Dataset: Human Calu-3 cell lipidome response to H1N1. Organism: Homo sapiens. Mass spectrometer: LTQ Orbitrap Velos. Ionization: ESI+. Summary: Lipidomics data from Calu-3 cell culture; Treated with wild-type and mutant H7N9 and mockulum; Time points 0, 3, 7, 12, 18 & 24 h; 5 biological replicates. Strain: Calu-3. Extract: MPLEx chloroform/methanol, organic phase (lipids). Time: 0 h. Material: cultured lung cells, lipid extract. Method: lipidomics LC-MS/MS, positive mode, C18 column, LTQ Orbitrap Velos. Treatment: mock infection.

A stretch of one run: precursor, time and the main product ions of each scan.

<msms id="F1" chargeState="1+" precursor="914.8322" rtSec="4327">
<Mz>351.2078 564.6455 565.6658 577.6064 587.6727 602.8689 615.7257 630.5413 631.7756 633.6447 641.8156 659.6318 722.5269 749.3143 773.7972 802.8129 830.0167 854.6783 855.7537 866.7454 876.0675 878.7708 879.8644 885.1229 896.1093 896.8732 897.7473 898.5895</Mz>
<abundance>7.4 12.9 33.4 5.5 6.8 6.0 20.7 8.4 13.3 12.4 13.1 20.1 5.5 5.2 8.5 6.7 5.3 15.8 19.1 10.9 7.0 14.1 8.5 9.6 24.1 54.4 100.0 5.8</abundance>
</msms>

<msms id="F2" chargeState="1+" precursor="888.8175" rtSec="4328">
<Mz>184.0437 326.1093 534.4740 575.4653 603.7883 604.7150 605.5201 606.5942 633.4119 703.9298 705.5343 766.3804 790.9019 801.3988 814.5518 817.3599 828.7944 829.6980 831.0051 845.8031 850.8759 852.9635 857.3024 869.9369 871.2859 874.2653 879.0502 880.6367</Mz>
<abundance>36.6 17.4 14.6 25.2 25.2 11.4 11.5 42.5 49.2 25.2 25.0 14.6 11.3 21.0 12.8 13.8 93.8 31.3 47.9 21.8 15.9 49.1 18.1 43.9 100.0 27.8 23.6 19.0</abundance>
</msms>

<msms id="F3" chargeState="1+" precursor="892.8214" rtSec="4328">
<Mz>93.0687 95.0842 96.0876 97.0998 107.0841 109.0996 110.1028 111.1152 121.0994 123.1151 135.1149 137.1308 149.1303 151.1461 184.0703 265.2473 311.2317 566.5063 578.5128 579.5275 580.5270 591.5246 592.5291 593.5393 594.5427 606.5454 619.5558 620.5585</Mz>
<abundance>9.8 100.0 14.9 52.1 13.0 73.2 11.3 25.1 24.9 43.3 21.5 18.9 14.3 8.5 33.2 11.3 9.5 8.1 9.7 9.2 14.4 16.4 33.0 9.8 28.2 21.2 14.6 31.4</abundance>
</msms>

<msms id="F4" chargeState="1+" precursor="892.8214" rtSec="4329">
<Mz>563.6360 564.5925 565.5876 566.6223 577.6089 578.7612 579.7545 580.6202 589.7047 590.7874 591.7214 592.7068 593.6525 594.6818 605.6825 606.6450 611.6766 619.7161 620.6373 622.6824 634.6304 637.7253 833.7000 834.7393 858.6809 875.1794 875.9208 876.9545</Mz>
<abundance>6.7 10.6 19.3 18.0 8.8 26.6 23.2 36.8 10.9 10.7 40.5 100.0 24.9 52.6 24.6 52.6 23.7 32.5 58.9 8.2 12.6 7.8 6.7 24.6 9.0 8.7 19.3 32.2</abundance>
</msms>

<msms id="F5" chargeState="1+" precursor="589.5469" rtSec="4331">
<Mz>93.0686 95.0843 97.0999 107.0841 109.0998 111.1153 121.0993 123.1153 125.1309 135.1149 137.1304 149.1306 151.1454 163.1458 177.1606 247.2387 265.2487 289.2849 307.2949 323.2899 589.5489</Mz>
<abundance>2.6 27.6 100.0 4.3 19.2 51.5 8.6 9.3 8.6 8.8 5.3 4.6 2.5 3.0 2.3 3.3 6.3 2.8 3.9 3.9 16.6</abundance>
</msms>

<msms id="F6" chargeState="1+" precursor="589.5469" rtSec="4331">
<Mz>121.1056 123.1162 135.0971 137.0807 149.0999 151.0675 163.0997 165.1452 177.1183 179.1646 191.2029 205.1616 219.2260 223.2037 233.1377 237.2966 247.2429 251.2159 265.2276 289.2650 307.2574 321.2741 323.2914 529.3863 531.1559 570.9745 571.6450 572.5863</Mz>
<abundance>4.5 5.3 10.9 6.1 14.7 10.3 8.2 3.9 8.2 3.9 11.7 9.3 11.5 3.8 6.5 4.1 3.3 3.5 8.6 55.1 100.0 6.6 12.4 5.1 4.6 8.8 31.1 5.5</abundance>
</msms>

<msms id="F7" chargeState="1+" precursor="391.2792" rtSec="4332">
<Mz>123.0901 133.1137 149.0310 167.0460 194.9391 233.2802 262.2767 265.1303 268.2367 272.1752 275.3228 279.2579 293.2810 294.2740 295.1173 299.3695 303.3519 312.1827 317.2941 325.2967 327.3881 330.9198 333.2120 341.3505 345.2067 356.6559 359.2760 374.3995</Mz>
<abundance>6.0 7.2 77.8 22.7 28.7 6.8 9.3 24.7 13.6 14.9 11.0 100.0 11.9 6.4 20.6 7.9 5.9 17.2 15.3 16.3 16.3 31.2 15.9 11.9 10.8 13.6 23.8 30.3</abundance>
</msms>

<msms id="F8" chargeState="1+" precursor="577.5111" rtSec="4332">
<Mz>93.0686 95.0843 97.0636 97.0999 99.0792 107.0841 109.0997 111.0788 111.1153 113.0943 121.0994 123.1151 125.1306 135.1148 137.1305 139.1097 149.1302 151.1459 153.1253 163.1458 165.1612 177.1607 179.1765 221.2222 239.2332 247.2383 265.2485 577.5095</Mz>
<abundance>7.0 73.3 1.6 34.9 2.7 7.1 52.9 1.9 15.9 1.8 27.1 25.8 4.3 24.7 11.3 2.0 13.3 7.9 3.1 6.6 6.0 1.7 1.8 2.6 14.2 11.7 23.0 100.0</abundance>
</msms>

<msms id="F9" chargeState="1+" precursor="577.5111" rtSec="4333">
<Mz>121.1508 123.1109 125.1314 137.0744 149.1918 151.1240 163.1194 165.0213 211.1385 221.1504 239.2151 240.2305 247.2068 265.1797 266.2497 267.2080 275.2927 285.2177 297.3221 303.3467 313.3275 321.2809 322.4017 503.5434 504.4966 521.6991 558.4321 559.5677</Mz>
<abundance>3.5 2.6 2.8 5.3 4.9 6.5 3.0 8.8 2.1 3.8 45.3 3.7 18.4 100.0 9.6 2.2 3.8 2.6 3.9 3.2 7.4 19.3 2.1 15.5 2.9 2.7 3.9 4.4</abundance>
</msms>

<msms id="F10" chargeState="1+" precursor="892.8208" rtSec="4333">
<Mz>95.0844 97.0999 106.8828 107.0844 109.0997 111.1155 121.0995 123.1153 125.1303 135.0533 135.1148 137.0387 137.1306 141.1562 149.1297 151.1448 163.1461 184.0706 239.2353 265.2507 267.2691 577.5173 579.5267 591.5236 593.5422 605.5394 619.5555 646.1310</Mz>
<abundance>100.0 44.3 4.6 10.4 77.7 17.4 25.9 34.4 5.6 4.8 22.4 4.8 18.5 4.3 12.6 7.9 5.9 50.9 8.0 10.1 5.8 6.8 9.2 32.7 21.6 12.1 22.8 4.2</abundance>
</msms>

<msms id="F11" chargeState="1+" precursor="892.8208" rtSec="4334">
<Mz>538.5632 563.5833 565.6722 566.7496 583.6880 585.4459 588.5986 589.7828 611.5734 635.5263 637.8809 641.4963 663.7979 664.5657 709.4021 738.5481 789.7107 814.0323 832.0580 833.5797 834.7371 850.7100 853.9534 856.8712 862.2902 873.0428 874.2872 875.3171</Mz>
<abundance>13.2 9.5 18.0 8.1 10.8 12.6 8.9 67.7 100.0 29.5 18.0 13.7 7.8 13.0 17.6 9.4 16.2 7.4 11.7 28.4 17.1 24.4 7.6 6.3 19.9 11.0 13.5 21.4</abundance>
</msms>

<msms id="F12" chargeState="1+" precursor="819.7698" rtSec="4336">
<Mz>95.0840 97.0999 109.0999 111.1154 118.9731 125.1301 144.9915 184.0703 191.9611 221.9579 230.2024 257.2437 322.8602 339.8187 384.0299 402.0323 428.9866 439.4400 492.4108 760.0018 760.3163 795.4545</Mz>
<abundance>14.2 35.5 6.7 18.9 4.4 4.6 5.0 44.9 6.0 4.6 5.4 100.0 6.0 5.8 5.0 4.5 4.7 4.5 4.8 6.1 5.8 5.1</abundance>
</msms>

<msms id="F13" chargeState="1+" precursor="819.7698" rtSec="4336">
<Mz>537.6610 551.5276 563.5542 577.5470 591.7323 649.4412 695.6636 790.1973 796.2427</Mz>
<abundance>6.5 10.4 100.0 3.1 3.2 3.0 3.4 2.3 4.3</abundance>
</msms>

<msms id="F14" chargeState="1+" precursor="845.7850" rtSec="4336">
<Mz>95.0843 97.0636 97.1000 107.0838 109.0997 111.1153 121.0996 122.0223 123.1149 125.1304 135.1146 137.1303 139.1097 149.1302 151.1453 153.1250 163.1453 177.1609 184.0705 185.0747 247.2379 257.2438 265.2502 313.2671 321.2759 563.5212 577.5134 589.5528</Mz>
<abundance>18.3 2.5 35.8 2.8 11.7 19.1 7.1 2.5 8.4 5.3 7.6 5.2 5.4 6.4 4.2 2.6 4.8 3.2 100.0 10.3 6.9 17.8 7.9 2.4 2.4 3.9 5.4 3.8</abundance>
</msms>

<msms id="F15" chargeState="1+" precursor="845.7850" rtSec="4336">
<Mz>321.3321 563.5753 564.5406 577.6337 589.5677 590.7123 593.1431 594.3394 603.6879 632.3627 699.6862 782.6267 827.8539 837.2269</Mz>
<abundance>4.5 78.0 2.1 12.7 100.0 4.0 3.0 3.8 10.4 2.7 2.3 2.6 5.0 2.8</abundance>
</msms>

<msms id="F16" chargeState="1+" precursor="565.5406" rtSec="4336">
<Mz>95.0843 96.0878 97.0999 98.1032 99.1158 109.0998 111.1152 112.1184 121.0998 123.1151 124.1187 125.1313 135.1153 136.1181 137.1308 149.1304 257.2442 266.2538 281.2923 282.2741 299.3032 309.3237 310.3060 327.3319 348.7644 356.7622 538.1723 565.5467</Mz>
<abundance>43.7 11.5 100.0 35.7 7.3 35.3 46.8 13.1 8.8 19.1 4.5 5.7 9.9 5.3 8.1 4.9 4.1 7.1 7.2 27.2 6.2 7.1 18.4 8.8 3.9 4.1 3.9 35.8</abundance>
</msms>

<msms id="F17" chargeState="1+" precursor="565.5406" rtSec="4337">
<Mz>123.1478 127.1313 137.1244 139.1527 141.1163 149.1133 150.1803 164.1541 165.1077 170.2158 178.0875 183.2053 225.2391 239.2189 253.2904 263.2215 264.2293 266.2843 267.2455 281.3181 282.3305 297.3105 308.3438 309.2722 325.3822 355.3430 506.7411 547.5426</Mz>
<abundance>24.6 19.4 37.7 20.0 29.7 16.4 17.8 22.7 12.0 16.9 18.0 21.2 36.0 24.0 45.9 14.1 13.8 36.7 14.9 69.6 31.3 26.2 91.1 100.0 16.8 18.7 12.4 26.7</abundance>
</msms>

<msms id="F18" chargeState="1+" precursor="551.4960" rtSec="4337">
<Mz>95.0843 97.0999 109.0997 111.1155 123.1151 137.1302 151.1459 224.9751 239.2330 266.9967 298.3419 383.1353 439.1964 495.2571 551.4914</Mz>
<abundance>100.0 27.5 64.5 6.5 31.3 12.9 4.9 3.9 11.6 6.3 4.0 9.0 15.0 10.2 19.1</abundance>
</msms>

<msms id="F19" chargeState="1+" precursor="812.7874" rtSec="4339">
<Mz>265.2124 428.7664 435.1532 467.4106 471.2467 475.1909 481.5244 488.4113 489.3048 632.6858 650.0073 658.6304 717.0011 718.6101 725.9448 746.2885 778.3367 783.4728 794.8480 801.2343</Mz>
<abundance>48.5 17.5 20.0 50.2 23.5 56.6 72.2 43.6 88.0 33.7 15.0 56.0 72.3 29.5 100.0 19.4 42.1 48.0 92.8 51.6</abundance>
</msms>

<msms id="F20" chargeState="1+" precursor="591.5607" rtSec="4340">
<Mz>93.0687 95.0843 96.0874 97.0999 98.1032 107.0839 109.0997 110.1033 111.1153 112.1189 121.0994 123.1151 125.1310 135.1150 137.1308 149.1305 151.1459 151.9937 163.1466 222.9729 265.2513 265.9851 266.9850 339.3294 380.1451 430.9467 431.9510 591.5661</Mz>
<abundance>8.1 40.9 5.1 100.0 19.8 5.7 20.7 2.5 35.0 4.7 18.5 10.5 5.5 13.0 4.6 7.3 3.4 2.6 2.9 4.0 2.8 2.5 3.8 2.8 2.5 15.8 3.9 8.3</abundance>
</msms>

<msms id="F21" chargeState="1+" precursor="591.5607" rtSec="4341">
<Mz>137.1298 141.1853 150.0993 151.0922 163.1943 165.1072 177.1744 210.1379 225.2733 247.1582 253.0503 265.3200 279.3064 281.0993 289.2811 290.2798 291.3293 307.2659 308.3465 309.2154 310.3007 323.3875 335.3919 363.3892 492.4652 517.5676 573.3358 574.0098</Mz>
<abundance>23.8 14.7 16.8 38.7 25.7 18.8 39.9 16.2 12.2 15.7 32.3 46.0 19.9 11.6 27.5 47.1 20.8 51.2 82.1 100.0 14.6 13.8 17.5 13.7 12.2 22.6 44.7 13.8</abundance>
</msms>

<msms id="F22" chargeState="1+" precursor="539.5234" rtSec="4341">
<Mz>128.1657 132.9975 169.1377 184.1792 192.9674 207.1586 219.2689 222.1244 226.2362 229.0056 258.2585 261.2524 263.3228 265.2767 280.9817 283.2999 294.2405 299.3330 381.1310 475.0139 481.4963 486.3586 497.2885 506.4853 507.2746 521.4985 522.2566 537.3531</Mz>
<abundance>12.0 6.6 10.3 9.8 7.0 6.9 8.6 9.6 18.4 16.2 13.7 7.6 17.5 14.8 62.1 36.8 12.1 8.8 24.9 7.1 9.9 7.7 8.7 11.1 9.4 100.0 22.4 9.4</abundance>
</msms>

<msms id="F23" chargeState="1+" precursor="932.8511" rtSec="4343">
<Mz>549.5087 550.5127 551.5242 552.5773 577.5757 578.5966 603.5977 604.5640 605.5783 606.5892 631.6624 632.6180 633.6200 634.6046 635.7407 659.6356 660.6454 661.5200 662.6219 687.6287 688.6600 898.8190 915.8391 916.8811</Mz>
<abundance>9.9 9.9 2.4 3.3 32.9 50.2 7.2 11.8 45.9 84.3 25.6 46.0 51.0 100.0 2.4 26.4 58.2 2.9 6.2 2.4 7.3 2.9 3.9 51.3</abundance>
</msms>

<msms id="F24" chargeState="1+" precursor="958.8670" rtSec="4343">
<Mz>93.0688 95.0844 97.0999 107.0842 109.0998 111.1154 121.0995 123.1153 135.1150 137.1305 149.1302 151.1460 163.1456 165.1612 247.2384 265.2490 293.2797 321.3108 339.2846 575.4955 577.5107 603.5259 605.5394 631.5568 657.5684 659.5875 685.6029 687.6181</Mz>
<abundance>3.0 21.0 11.8 3.2 14.8 8.2 11.8 8.9 12.5 3.9 6.7 3.7 3.0 2.1 6.7 20.4 7.2 7.1 4.1 7.6 11.6 38.5 2.2 45.5 2.5 100.0 10.2 6.7</abundance>
</msms>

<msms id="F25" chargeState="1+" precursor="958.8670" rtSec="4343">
<Mz>549.6205 575.5620 577.6174 603.5770 605.6484 631.6232 657.6962 659.6454 685.6619 687.6147 923.8867 941.9340</Mz>
<abundance>2.1 8.2 14.6 40.1 3.5 47.6 3.6 100.0 12.7 8.4 3.1 36.7</abundance>
</msms>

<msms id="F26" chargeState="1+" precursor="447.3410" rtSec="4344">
<Mz>141.0614 149.1770 268.1530 289.1292 307.2390 345.4196 374.6554 387.2255 388.3334 389.4675 391.2396 429.3607 430.3232 431.2563 438.0304 439.1109</Mz>
<abundance>66.9 2.5 4.5 100.0 33.8 3.2 2.1 6.3 2.8 5.4 5.9 25.6 7.5 3.8 2.1 2.3</abundance>
</msms>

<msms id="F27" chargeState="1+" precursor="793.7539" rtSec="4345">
<Mz>187.1715 259.1776 275.2853 373.3327 396.9825 604.4528 609.2988 631.6213 633.7889 647.9120 648.6272 662.7223 664.0824 669.7261 670.9713 671.7228 734.1375 760.8575 766.7880 767.9727 775.7650 777.0576</Mz>
<abundance>17.7 4.2 9.8 25.1 27.8 6.7 16.3 55.8 12.0 79.0 23.6 68.0 20.0 95.6 37.3 11.0 21.3 40.2 7.6 16.0 100.0 56.2</abundance>
</msms>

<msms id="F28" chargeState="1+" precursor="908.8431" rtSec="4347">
<Mz>95.0844 96.0874 97.1000 109.0998 110.1031 111.1155 121.0995 123.1151 135.1148 184.0706 185.0738 265.2481 266.2523 552.5002 553.5015 577.5099 578.5144 579.5209 580.5299 581.5328 605.5410 606.5442 607.5493 608.5609 609.5626 633.5706 634.5754 635.5797</Mz>
<abundance>19.0 4.1 10.9 13.7 5.0 5.6 3.6 7.9 3.5 100.0 5.1 5.8 3.8 4.4 4.2 4.0 11.8 12.7 11.2 11.3 9.6 39.0 46.9 18.8 21.9 5.7 21.9 27.1</abundance>
</msms>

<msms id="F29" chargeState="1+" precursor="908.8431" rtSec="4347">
<Mz>184.0606 524.7471 525.4778 551.5582 552.4866 553.6052 577.6073 578.5681 579.5634 580.5897 581.5506 605.5656 606.5739 607.5833 608.5929 609.6211 626.5814 633.6266 634.6110 635.6357 662.6434 663.7327 890.5833 891.9351</Mz>
<abundance>2.6 2.5 3.1 5.1 15.4 8.6 5.8 19.5 27.3 22.5 24.5 23.1 77.6 100.0 37.7 42.7 2.6 7.2 32.8 48.7 2.7 5.1 2.4 25.9</abundance>
</msms>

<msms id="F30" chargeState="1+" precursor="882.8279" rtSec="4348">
<Mz>184.0537 551.7252 552.6709 553.6261 579.5303 580.5783 581.5930 600.3694 607.8638 608.6565 609.6594 636.5024 637.7117 821.0212 822.6165 823.6454 850.4324 864.3124 865.0823 865.8579 882.8291</Mz>
<abundance>28.3 3.9 2.3 3.1 31.3 90.4 94.7 5.2 9.6 30.6 51.7 4.7 3.8 3.1 3.1 3.9 2.2 4.6 5.3 5.2 100.0</abundance>
</msms>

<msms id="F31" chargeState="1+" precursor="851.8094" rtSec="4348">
<Mz>183.9717 479.3720 571.3839 588.4628 659.7345 665.6122 668.4933 683.0730 709.8334 713.4193 740.7401 756.7694 791.8037 792.8241 793.6753 797.4337 806.0422 809.3313 816.9567 821.0709 822.9454 826.3512 832.6709 833.9999 834.8312 849.8057</Mz>
<abundance>20.6 14.4 35.7 27.8 14.2 25.3 39.9 5.5 13.7 20.9 7.6 18.2 54.5 59.1 85.3 16.9 13.0 48.5 7.5 25.0 28.5 16.8 18.3 100.0 18.0 53.6</abundance>
</msms>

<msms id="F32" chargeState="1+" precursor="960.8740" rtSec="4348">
<Mz>93.0687 95.0843 96.0875 97.0999 98.1034 107.0842 109.0998 110.1030 111.1155 112.1190 121.0995 122.1030 123.1152 124.1185 135.1150 136.1181 137.1305 149.1302 150.1340 244.9928 247.2374 265.2489 266.2521 604.5333 605.5316 632.5609 660.5912 661.5928</Mz>
<abundance>19.8 100.0 20.5 53.5 10.8 20.9 66.3 18.9 24.3 7.3 52.1 19.1 28.4 7.6 45.0 14.3 12.4 22.9 10.5 7.3 8.8 19.3 12.7 9.5 14.4 9.2 26.7 33.2</abundance>
</msms>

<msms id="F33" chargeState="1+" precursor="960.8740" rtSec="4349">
<Mz>575.6317 576.5216 577.5433 578.6123 579.6509 603.5828 604.5477 605.5687 606.6870 607.6567 631.7179 632.6359 633.5712 634.7041 658.6343 659.6360 660.6359 661.6185 662.5490 686.7300 687.6464 688.7271 689.6583 925.8337 943.0032 943.8781 944.7120 960.8809</Mz>
<abundance>5.3 10.8 10.6 11.5 5.9 13.9 30.4 31.5 8.2 5.4 10.2 28.4 32.2 4.3 6.1 33.9 77.4 95.4 3.8 11.4 20.1 8.3 11.4 17.7 12.0 100.0 4.2 11.3</abundance>
</msms>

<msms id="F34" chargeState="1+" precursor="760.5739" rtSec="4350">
<Mz>183.9999 281.0613 504.2656 505.2563 547.4529 619.6888 741.9413 742.7340 743.7131</Mz>
<abundance>100.0 2.7 3.8 3.0 3.3 3.7 2.8 6.5 5.6</abundance>
</msms>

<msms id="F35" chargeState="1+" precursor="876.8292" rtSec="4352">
<Mz>183.9268 549.7408 551.5365 574.4020 575.4412 576.9935 577.6160 602.2061 603.5096 605.8470 607.9502 631.7818 637.8522 671.9244 708.9326 735.1610 745.1505 764.6989 797.2800 816.6523 817.6689 818.8206 832.4503 834.8248 835.4979 841.7618 858.6522 859.8558</Mz>
<abundance>2.7 2.2 2.3 2.4 6.1 4.2 100.0 4.3 46.7 4.4 2.3 3.8 2.1 2.6 2.6 2.2 4.8 2.9 2.2 13.1 39.1 4.4 2.7 3.2 2.4 4.7 12.1 17.8</abundance>
</msms>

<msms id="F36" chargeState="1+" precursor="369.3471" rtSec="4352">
<Mz>95.0843 97.0999 109.0998 121.0996 123.1152 133.0994 135.1150 147.1148 149.1303 161.1303 163.1459 175.1456 189.1610 201.1608 203.1764 215.1764 217.1921 219.2075 229.1918 233.2231 243.2071 247.2386 257.2227 259.2385 273.2539 287.2694 327.0735 369.3465</Mz>
<abundance>8.7 4.1 12.6 5.8 6.6 4.4 16.5 20.8 9.4 20.5 4.8 10.4 6.7 4.1 6.4 8.0 3.5 3.7 5.0 5.4 8.6 4.0 6.4 8.5 4.7 6.2 6.6 100.0</abundance>
</msms>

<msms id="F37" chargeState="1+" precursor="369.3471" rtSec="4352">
<Mz>135.0733 147.0825 149.0973 161.0817 163.0972 165.1452 175.1028 179.1436 189.2050 201.1802 203.1412 205.1594 215.1924 217.1960 219.1548 229.1572 233.1730 243.1479 245.1866 247.2827 257.1743 259.2191 273.2014 285.1663 287.2497 313.2866 327.1019 351.2628</Mz>
<abundance>53.3 39.6 27.9 64.6 19.2 13.6 41.6 20.2 43.7 14.3 60.4 21.6 30.0 26.0 30.1 42.4 64.5 100.0 20.4 31.3 57.5 61.4 51.4 14.9 66.4 24.0 27.6 37.6</abundance>
</msms>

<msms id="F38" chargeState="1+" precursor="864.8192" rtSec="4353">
<Mz>246.8712 257.1576 353.2700 464.4027 485.3323 565.7196 591.5934 607.4998 608.6236 651.0366 672.7048 679.7440 684.7045 706.8003 709.7054 731.8021 751.0538 752.8910 758.4321 802.5784 804.6581 805.7498 819.4048 823.1763 830.7108 846.4025 847.1351 847.9633</Mz>
<abundance>19.9 14.6 14.3 27.5 17.1 17.5 14.4 20.3 24.5 13.5 20.9 36.8 17.7 19.8 20.3 20.4 21.2 28.4 24.9 28.3 14.4 100.0 20.5 29.5 14.2 69.3 59.8 26.8</abundance>
</msms>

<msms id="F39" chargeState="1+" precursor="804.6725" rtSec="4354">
<Mz>184.1004 382.3683 547.4902 566.7516 743.5620 786.7412 787.5345</Mz>
<abundance>100.0 2.0 2.5 2.3 2.5 17.6 5.3</abundance>
</msms>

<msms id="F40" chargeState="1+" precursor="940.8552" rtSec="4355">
<Mz>95.0841 124.9984 131.9066 181.1155 184.0704 210.8351 228.2219 248.9240 250.2500 264.2635 292.9967 305.2473 344.0529 384.6943 400.9886 440.9963 569.3157 582.2320 642.7527 683.1086 836.8792 840.1708</Mz>
<abundance>3.9 4.8 3.5 3.3 100.0 3.4 3.5 3.7 10.5 8.6 3.1 4.2 3.3 3.5 6.0 3.5 3.8 4.3 3.2 3.3 3.7 4.2</abundance>
</msms>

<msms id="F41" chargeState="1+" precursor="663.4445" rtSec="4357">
<Mz>439.1965 495.2584 551.3197 607.3812</Mz>
<abundance>13.1 100.0 73.2 19.9</abundance>
</msms>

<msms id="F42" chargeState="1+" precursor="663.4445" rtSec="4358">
<Mz>551.4138 607.4177</Mz>
<abundance>17.3 100.0</abundance>
</msms>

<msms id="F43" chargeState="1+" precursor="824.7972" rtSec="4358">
<Mz>184.0719 227.2276 410.2319 422.3221 464.3348 546.5600 551.6246 619.7308 641.6428 704.9451 765.5953 766.6183 778.5751 780.7814 782.0220 783.0153 789.0508 792.4268 793.0386 806.6946 807.5604</Mz>
<abundance>18.0 2.5 2.9 4.6 2.3 2.7 16.0 2.4 4.4 2.0 100.0 11.0 2.1 2.9 4.8 2.7 3.7 3.0 2.6 27.0 4.4</abundance>
</msms>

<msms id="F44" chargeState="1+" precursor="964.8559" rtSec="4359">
<Mz>100.0171 109.0996 128.9560 151.1768 184.0706 186.2043 189.8514 206.9629 207.9649 266.9779 291.2284 311.2895 312.2940 353.9360 433.2906 455.7216 475.9473 597.4786 628.7811 663.6198 682.5746 782.6604 902.4557</Mz>
<abundance>16.0 18.0 15.7 16.3 48.5 24.4 16.3 20.2 18.4 15.4 41.5 100.0 24.0 15.1 14.3 17.1 16.6 22.8 14.1 18.6 22.1 15.4 22.5</abundance>
</msms>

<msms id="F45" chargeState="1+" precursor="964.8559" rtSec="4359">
<Mz>311.3361 312.3146 595.4310 597.6094 598.7758 619.6497 624.5792 625.6569 626.6249 652.5767 653.5047 655.6298 657.7424 663.7809 677.7797 679.6564 680.6017 681.7858 682.6373 683.6517 707.6587 708.5989 879.8169 904.7190 905.8717 929.8248 946.6956 947.9613</Mz>
<abundance>38.9 17.0 12.8 14.9 12.9 58.6 30.0 27.9 16.8 14.7 27.8 27.6 12.5 14.0 13.1 45.2 36.4 86.6 51.0 37.9 16.5 35.2 22.3 18.4 20.7 12.4 100.0 96.3</abundance>
</msms>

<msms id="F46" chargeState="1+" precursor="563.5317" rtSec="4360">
<Mz>93.0686 95.0843 97.0999 99.0790 107.0836 109.0997 111.0792 111.1154 121.0993 123.1149 125.0940 125.1309 135.1153 137.1308 149.1305 151.1460 173.9184 177.1620 219.2050 223.1016 233.2234 247.2382 265.2495 309.7599 325.3084 383.0840 393.0744 416.8834</Mz>
<abundance>5.8 56.6 100.0 4.9 10.9 38.7 4.6 49.1 20.7 21.0 4.2 8.5 18.7 10.7 14.4 6.5 4.3 5.3 4.8 4.0 5.6 5.1 7.7 4.0 4.8 4.4 4.3 4.5</abundance>
</msms>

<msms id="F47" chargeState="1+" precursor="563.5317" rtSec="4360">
<Mz>141.1028 195.1301 215.2378 219.2048 225.2614 233.2321 237.1268 265.1913 281.1711 289.3115 307.3820 313.3134 361.3459 451.3965 464.5526 475.2824 487.4217 503.2834 505.3773 517.3550 518.6658 520.4825 521.8047 527.4426 528.3422 545.4700 546.4005 554.1562</Mz>
<abundance>5.0 6.3 5.5 8.6 14.6 6.4 7.9 5.0 17.6 9.8 26.6 6.2 6.0 5.2 5.4 5.4 13.4 37.6 14.7 8.4 9.7 6.9 11.1 10.8 8.3 100.0 32.1 8.4</abundance>
</msms>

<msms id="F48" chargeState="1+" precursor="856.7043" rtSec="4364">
<Mz>183.9958 592.3826 838.9222 839.9279</Mz>
<abundance>100.0 2.0 4.8 2.8</abundance>
</msms>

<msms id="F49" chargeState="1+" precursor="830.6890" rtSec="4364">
<Mz>184.0226 184.9874 812.9856</Mz>
<abundance>100.0 3.0 2.9</abundance>
</msms>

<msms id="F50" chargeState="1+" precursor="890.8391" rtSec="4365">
<Mz>184.0448 287.0590 591.6714 605.5798 607.2035 617.5520 620.9775 685.7371 759.3639 761.7302 773.5806 778.6608 786.8157 801.8136 802.4830 815.3993 816.5773 818.8402 819.8535 828.4081 830.7263 831.7000 832.7941 846.9368 848.8676 872.7676 873.8422 882.4979</Mz>
<abundance>11.9 11.2 53.5 19.1 11.4 28.4 20.2 10.3 13.8 13.5 16.7 21.1 14.6 11.1 10.2 21.2 13.1 10.5 15.2 17.6 13.2 93.2 23.5 23.1 13.7 85.3 100.0 15.3</abundance>
</msms>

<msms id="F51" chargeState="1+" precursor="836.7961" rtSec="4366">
<Mz>171.0767 284.1898 289.0267 372.1224 474.1919 490.9174 546.4875 565.7318 566.5842 580.2871 642.6593 651.6446 681.8986 697.0068 725.7953 765.8281 768.6388 776.4503 777.6560 778.7278 792.8282 795.2714 806.9946 810.9087 818.5779 819.5963 828.0110 829.9393</Mz>
<abundance>8.8 9.8 9.1 8.7 8.1 7.9 8.5 16.4 12.0 10.6 9.0 17.2 10.5 11.0 16.8 12.5 9.6 14.4 100.0 22.9 9.2 9.4 13.9 12.1 60.3 44.4 14.2 11.0</abundance>
</msms>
